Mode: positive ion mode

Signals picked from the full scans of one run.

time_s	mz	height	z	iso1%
43	185.964	4.0e1	-	-
43	230.894	3.7e1	-	-
43	203.980	3.7e1	-	-
43	701.812	3.6e1	-	-
43	587.830	3.4e1	-	-
43	417.879	3.2e1	-	-
44	412.924	1.2e2	-	-
44	674.838	1.2e2	-	-
44	415.879	1.2e2	-	-
44	385.926	1.1e2	-	-
44	110.267	1.0e2	-	-
44	659.851	1.0e2	-	-
44	526.906	9.5e1	-	-
44	702.803	9.4e1	1	64
44	110.315	8.9e1	-	-
44	525.909	8.4e1	-	-
44	901.804	7.5e1	-	-
44	614.855	7.4e1	-	-
44	680.824	7.2e1	-	-
44	785.821	6.9e1	-	-
44	899.804	6.8e1	-	-
44	263.937	6.7e1	-	-
44	916.783	6.4e1	-	-
44	679.829	6.2e1	-	-
44	527.904	6.0e1	-	-
44	627.870	5.3e1	-	-
44	682.824	5.0e1	1	70
44	678.834	5.0e1	-	-
44	116.989	4.8e1	-	-
44	296.945	4.8e1	-	-
44	482.845	4.8e1	-	-
44	115.993	4.7e1	-	-
44	130.021	4.3e1	-	-
44	240.885	4.2e1	-	-
44	773.820	4.2e1	-	-
44	918.780	3.9e1	-	-
44	714.817	3.9e1	-	-
44	736.821	3.8e1	-	-
44	676.827	3.6e1	-	-
44	462.861	3.6e1	-	-
44	284.927	9.6e1	-	-
44	466.877	8.5e1	1	49
44	474.837	7.5e1	-	-
44	898.803	7.2e1	-	-
44	902.797	6.0e1	1	71
44	590.832	4.3e1	-	-
44	149.957	4.2e1	-	-
44	685.816	3.9e1	-	-
44	156.018	3.3e1	-	-
44	746.808	3.1e1	-	-
45	269.953	5.9e1	-	-
45	629.852	5.2e1	-	-
45	694.805	4.2e1	-	-
46	672.687	1.2e2	-	-
47	1088.466	8.8e1	-	-
48	1120.463	1.1e2	-	-
48	207.897	8.2e1	-	-
48	1217.416	6.8e1	-	-
48	1124.448	1.0e2	-	-
48	1236.400	7.4e1	-	-
50	133.064	6.8e1	-	-
51	131.056	1.1e2	-	-
51	105.113	1.1e2	-	-
51	104.359	8.0e1	-	-
51	109.032	3.2e1	-	-
52	102.055	8.5e1	-	-
52	159.078	1.2e2	-	-
55	191.105	8.9e1	-	-
55	247.051	3.8e1	-	-
55	204.088	3.5e1	-	-
56	652.239	1.2e2	-	-
56	725.203	1.0e2	-	-
56	279.049	8.1e1	-	-
56	264.024	4.1e1	-	-
56	411.089	3.7e1	-	-
56	245.099	1.2e2	-	-
56	739.168	1.2e2	-	-
56	365.108	1.2e2	-	-
56	834.104	1.1e2	-	-
56	256.085	1.0e2	-	-
56	124.042	1.0e2	-	-
56	177.042	9.0e1	-	-
56	377.058	7.7e1	-	-
56	141.021	7.2e1	-	-
56	337.089	6.8e1	-	-
56	133.061	6.5e1	-	-
56	189.042	6.0e1	-	-
56	115.041	5.9e1	-	-
56	129.020	4.5e1	-	-
56	143.035	3.8e1	-	-
56	129.058	3.7e1	-	-
56	405.011	3.7e1	-	-
56	901.241	3.4e1	-	-
57	163.062	1.1e2	-	-
57	837.152	7.3e1	-	-
57	398.058	5.8e1	-	-
57	289.098	4.8e1	-	-
57	275.999	4.6e1	-	-
57	856.099	4.5e1	-	-
57	249.039	4.3e1	-	-
57	282.051	5.2e1	-	-
57	531.060	3.7e1	-	-
58	265.020	4.4e1	-	-
58	277.033	8.7e1	-	-
58	131.094	3.8e1	-	-
59	460.203	5.6e1	-	-
60	118.088	1.1e2	-	-
60	157.013	3.1e1	-	-
61	277.030	6.8e1	-	-
62	396.039	3.8e1	-	-
63	230.992	7.2e1	-	-
68	128.953	3.4e1	-	-
69	157.018	3.5e1	-	-
72	310.091	9.7e1	-	-
73	346.051	3.5e1	1	23
74	141.018	5.4e1	-	-
74	124.041	7.0e1	-	-
74	256.084	6.3e1	-	-
78	219.100	3.7e1	-	-
79	131.092	7.4e1	-	-
79	302.134	5.3e1	-	-
79	115.040	4.6e1	-	-
79	189.041	3.5e1	-	-
80	340.083	5.4e1	-	-
80	233.064	5.1e1	1	20
83	158.008	3.4e1	-	-
84	277.034	9.6e1	-	-
85	362.013	5.0e1	-	-
86	155.975	3.3e1	-	-
86	346.053	5.9e1	-	-
87	133.033	9.7e1	-	-
87	311.098	4.7e1	-	-
87	104.054	3.6e1	-	-
87	150.060	1.2e2	-	-
87	290.086	3.6e1	-	-
88	361.008	5.5e1	-	-
88	251.071	5.1e1	-	-
88	668.096	5.0e1	-	-
89	308.520	1.0e2	-	-
89	308.597	6.1e1	-	-
90	428.037	4.2e1	-	-
90	745.149	6.7e1	1	35
92	411.014	9.1e1	1	28
92	491.981	8.0e1	1	22
93	396.064	5.6e1	-	-
93	476.004	3.2e1	-	-
93	146.064	3.6e1	-	-
94	158.005	4.8e1	-	-
95	130.050	5.9e1	-	-
97	128.952	5.6e1	-	-
99	298.019	7.3e1	-	-
100	285.943	5.4e1	-	-
101	130.050	9.9e1	-	-
101	256.969	8.8e1	-	-
101	228.008	4.6e1	-	-
101	213.970	3.7e1	-	-
101	229.977	3.6e1	-	-
102	215.939	3.8e1	-	-
108	158.003	5.8e1	-	-
109	173.144	3.8e1	-	-
111	186.960	4.4e1	-	-
111	408.105	3.2e1	-	-
112	482.112	6.7e1	-	-
113	538.127	4.1e1	-	-
113	241.158	4.1e1	-	-
113	355.076	7.9e1	-	-
113	136.077	7.6e1	-	-
113	130.051	6.8e1	-	-
113	123.045	3.5e1	-	-
113	298.567	3.1e1	1	32
114	101.024	3.5e1	-	-
114	364.118	3.9e1	-	-
115	166.071	6.4e1	-	-
115	328.133	3.7e1	-	-
115	170.045	3.5e1	-	-
116	186.961	4.5e1	-	-
117	130.009	3.8e1	-	-
119	210.064	5.6e1	-	-
119	372.120	5.3e1	-	-
119	176.036	4.2e1	-	-
120	138.093	7.5e1	-	-
121	130.011	3.9e1	-	-
122	147.049	1.1e2	-	-
123	152.062	3.4e1	-	-
123	241.154	3.1e1	-	-
125	158.002	7.4e1	-	-
125	186.958	6.5e1	-	-
130	186.962	4.8e1	-	-
131	342.142	6.3e1	-	-
131	229.158	3.5e1	-	-
132	130.008	3.5e1	-	-
135	102.016	3.4e1	-	-
135	111.023	3.0e1	-	-
136	233.984	6.2e1	-	-
136	319.051	5.8e1	-	-
136	582.165	5.6e1	-	-
136	318.042	4.0e1	-	-
136	287.111	4.0e1	-	-
136	303.088	6.9e1	-	-
136	229.110	5.4e1	-	-
